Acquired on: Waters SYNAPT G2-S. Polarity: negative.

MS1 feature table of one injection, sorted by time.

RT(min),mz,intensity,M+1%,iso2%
3.10,536.131,9.7e2,-,-
3.10,359.076,7.4e2,-,-
3.10,341.090,6.1e2,-,-
3.10,461.111,4.5e2,-,-
3.10,214.966,4.3e2,-,-
3.10,828.224,3.8e2,-,-
3.12,240.125,3.9e3,-,-
3.12,405.120,3.8e3,-,-
3.12,347.172,3.6e3,22,-
3.12,231.088,3.2e3,-,-
3.12,289.166,2.4e3,17,-
3.12,275.104,2.2e3,-,-
3.12,223.061,1.6e3,-,-
3.12,346.134,1.4e3,-,-
3.12,524.218,1.3e3,32,-
3.12,518.167,1.3e3,-,-
3.12,187.098,1.0e3,-,-
3.12,342.240,7.1e2,-,-
3.12,342.100,7.0e2,-,-
3.12,515.083,6.0e2,-,-
3.12,503.160,4.8e2,-,-
3.12,321.154,4.6e2,-,-
3.12,167.035,4.3e2,-,-
3.12,150.093,3.5e2,-,-
3.15,375.130,5.2e3,25,-
3.15,373.150,1.5e3,-,-
3.15,283.155,1.4e3,-,-
3.15,397.112,1.1e3,-,-
3.15,413.146,8.8e2,-,-
3.15,319.213,6.4e2,-,-
3.15,322.112,4.8e2,-,-
3.15,360.112,3.9e2,-,-
3.15,274.011,3.8e2,-,-
3.16,399.166,3.0e3,-,-
3.16,631.349,2.0e3,-,-
3.16,609.149,1.3e3,-,-
3.16,133.069,6.7e2,-,-
3.16,402.182,5.5e2,-,-
3.16,269.101,5.0e2,-,-
3.16,315.183,4.6e2,-,-
3.16,239.129,3.9e2,-,-
3.18,404.183,3.6e3,-,-
3.18,379.213,2.9e3,-,-
3.18,262.112,2.4e3,-,-
3.18,417.178,2.1e3,-,-
3.18,307.140,1.8e3,-,-
3.18,361.129,1.6e3,-,-
3.18,489.142,1.1e3,-,-
3.18,124.007,7.0e2,-,-
3.18,996.457,6.3e2,71,-
3.18,447.189,6.1e2,-,-
3.18,282.098,4.8e2,-,-
3.18,209.081,4.1e2,-,-
3.20,248.093,4.0e3,-,-
3.20,403.198,3.3e3,-,-
3.20,358.151,1.9e3,-,-
3.20,199.134,1.7e3,-,-
3.20,243.124,1.5e3,-,-
3.20,157.087,9.1e2,-,-
3.20,162.023,8.0e2,-,-
3.20,139.040,7.9e2,-,-
3.20,547.144,5.4e2,-,-
3.20,379.178,4.2e2,-,-
3.20,265.107,3.7e2,-,-
3.21,171.103,4.5e3,-,-
3.21,113.024,3.8e3,-,-
3.21,418.209,3.7e3,-,-
3.21,439.162,2.8e3,-,-
3.21,276.091,1.8e3,-,-
3.21,236.093,1.6e3,-,-
3.21,317.162,1.2e3,-,-
3.21,273.171,1.2e3,-,-
3.21,306.139,1.2e3,-,-
3.21,316.167,1.1e3,-,-
3.21,343.140,1.0e3,-,-
3.21,248.006,1.0e3,-,-
3.21,200.130,9.9e2,-,-
3.21,128.035,9.8e2,-,-
3.21,417.213,8.6e2,-,-
3.21,389.146,7.8e2,-,-
3.21,226.109,6.6e2,-,-
3.21,350.161,6.0e2,-,-
3.21,302.053,5.1e2,-,-
3.21,382.191,4.8e2,-,-
3.21,429.176,3.7e2,-,-
3.21,253.057,3.5e2,-,-
3.23,1071.499,5.5e3,-,-
3.23,158.061,4.8e3,-,-
3.23,217.144,2.3e3,-,-
3.23,186.056,2.1e3,-,-
3.23,687.797,1.9e3,87,-
3.23,389.182,1.6e3,-,-
3.23,142.066,1.3e3,-,-
3.23,637.142,1.3e3,43,-
3.23,405.214,1.1e3,-,-
3.23,256.029,1.0e3,-,-
3.23,223.061,9.6e2,-,-
3.23,535.746,8.4e2,-,-
3.23,270.008,7.5e2,-,-
3.23,453.177,6.8e2,-,-
3.23,272.055,6.6e2,-,-
3.23,212.093,6.5e2,-,-
3.23,167.072,4.9e2,-,-
3.23,285.171,4.3e2,-,-
3.25,195.114,4.8e3,-,-
3.25,461.075,1.3e3,-,-
3.25,392.139,5.5e2,-,-
3.25,185.118,4.3e2,-,-
3.25,689.297,4.3e2,-,-
3.25,269.140,4.1e2,-,-
3.25,334.133,4.1e2,-,-
3.25,329.124,3.7e2,-,-
3.25,404.165,3.4e2,-,-
3.27,271.155,3.1e3,-,-
3.27,385.151,2.2e3,-,-
3.27,193.035,1.2e3,-,-
3.27,308.153,8.7e2,-,-
3.27,301.165,7.0e2,-,-
3.27,284.151,3.8e2,-,-
3.27,427.162,3.6e2,-,-
3.27,311.150,3.5e2,-,-
3.28,443.063,5.1e3,21,-
3.28,269.046,3.5e3,-,-
3.28,267.030,2.9e3,17,-
3.28,508.224,2.7e3,34,-
3.28,435.224,2.4e3,-,-
3.28,467.061,1.4e3,-,-
3.28,797.412,1.3e3,-,-
3.28,333.156,1.2e3,-,-
3.28,348.150,7.3e2,-,-
3.28,335.171,6.2e2,-,-
3.28,305.114,5.8e2,-,-
3.30,433.114,4.3e3,-,-
3.30,346.133,2.4e3,-,-
3.30,238.072,1.7e3,-,-
3.30,280.118,9.5e2,-,-
3.30,419.193,6.2e2,-,-
3.30,607.133,5.4e2,-,-
3.30,367.176,4.0e2,-,-
3.33,359.135,4.6e3,-,-
3.33,418.209,3.8e3,20,-
3.33,403.162,2.1e3,-,-
3.33,276.092,1.3e3,-,-
3.33,407.192,1.0e3,-,-
3.33,360.144,9.3e2,-,-
3.33,287.187,8.0e2,-,-
3.33,186.113,7.4e2,-,-
3.33,395.137,6.8e2,-,-
3.33,376.144,6.0e2,-,-
3.33,291.181,3.4e2,-,-
3.35,419.099,5.3e3,17,-
3.35,223.109,3.1e3,-,-
3.35,267.125,1.0e3,-,-
3.35,243.066,7.8e2,-,-
3.35,425.184,6.1e2,-,-
3.35,315.144,3.5e2,-,-
3.36,322.097,6.1e3,-,-
3.36,237.040,5.3e3,13,-
3.36,497.072,4.0e3,22,-
3.36,383.133,1.9e3,-,-
3.36,224.093,1.7e3,-,-
3.36,528.342,1.6e3,-,-
3.36,115.003,1.3e3,-,-
3.36,273.171,7.9e2,-,-
3.36,447.224,6.3e2,-,-
3.36,336.967,4.3e2,-,-
3.36,557.137,3.7e2,-,-
3.38,277.129,6.1e3,-,-
3.38,201.113,3.2e3,18,-
3.38,466.113,2.8e3,-,-
3.38,248.093,1.9e3,-,-
3.38,737.209,1.7e3,-,-
3.38,499.161,8.4e2,-,-
3.38,183.102,6.5e2,-,-
3.38,339.054,5.8e2,-,-
3.38,372.167,5.8e2,-,-
3.38,360.139,5.0e2,-,-
3.38,419.157,5.0e2,-,-
3.38,326.031,3.9e2,-,-
3.40,461.110,3.7e3,27,7
3.40,113.024,2.1e3,-,-
3.40,592.277,1.8e3,-,-
3.40,306.008,1.5e3,-,-
3.40,451.128,1.3e3,-,-
3.40,131.049,1.1e3,-,-
3.40,505.172,9.9e2,24,-
3.40,274.070,8.4e2,-,-
3.40,645.218,7.0e2,-,-
3.40,107.050,5.7e2,-,-
3.40,336.040,5.0e2,-,-
3.40,291.135,4.3e2,-,-
3.40,336.149,4.1e2,-,-
3.40,124.048,3.4e2,-,-
3.41,614.259,3.0e3,-,-
3.41,197.081,2.3e3,-,-
3.41,604.246,2.1e3,-,-
3.41,331.140,2.0e3,-,-
3.41,330.156,1.5e3,-,-
3.41,271.155,1.3e3,-,-
3.41,654.284,1.3e3,79,-
